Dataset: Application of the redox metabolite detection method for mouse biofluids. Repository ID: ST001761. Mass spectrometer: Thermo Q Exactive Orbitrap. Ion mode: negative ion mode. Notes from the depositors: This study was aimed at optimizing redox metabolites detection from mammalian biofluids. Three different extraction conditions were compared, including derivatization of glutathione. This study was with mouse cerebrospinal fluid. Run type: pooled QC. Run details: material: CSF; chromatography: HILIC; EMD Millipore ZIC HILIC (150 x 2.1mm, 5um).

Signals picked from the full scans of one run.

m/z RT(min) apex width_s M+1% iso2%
147.037 10.17 7.7e4 17 - -
385.052 10.17 5.6e4 17 - -
655.061 10.17 5.1e4 22 28 -
379.050 10.17 3.7e4 23 - -
358.994 10.19 7.5e4 26 - -
362.042 10.19 4.9e4 22 - -
390.037 10.20 6.0e5 18 - -
83.014 10.20 4.0e5 27 - -
343.029 10.20 3.7e5 29 - -
71.014 10.20 3.3e5 32 - -
441.050 10.20 3.2e5 22 18 -
281.028 10.20 2.4e5 29 15 -
425.038 10.20 1.7e5 15 15 -
424.043 10.20 1.2e5 20 - -
112.012 10.20 1.2e5 24 - -
191.011 10.20 1.1e5 9 - -
366.990 10.20 8.9e4 31 - -
129.024 10.20 8.9e4 13 - -
208.046 10.20 8.5e4 26 - -
313.004 10.20 6.8e4 29 - -
317.049 10.20 6.7e4 18 - -
426.007 10.20 6.4e4 16 - -
505.031 10.20 5.0e4 19 - -
146.025 10.20 5.0e4 91 - -
154.088 10.20 4.5e4 72 - -
408.033 10.20 4.1e4 16 - -
439.014 10.20 3.9e4 16 - -
241.145 10.20 3.9e4 7 - -
790.942 10.24 6.3e5 9 - -
169.992 10.24 3.3e5 9 - -
393.049 10.24 2.6e5 4 - -
426.938 10.24 2.5e5 6 - -
586.993 10.24 2.3e5 6 22 14
138.986 10.24 1.9e5 7 - -
570.999 10.24 1.7e5 3 - -
260.993 10.24 1.6e5 4 - -
406.032 10.24 1.5e5 18 - -
155.000 10.24 1.4e5 9 - -
229.987 10.24 1.2e5 8 - -
374.042 10.24 1.2e5 6 - -
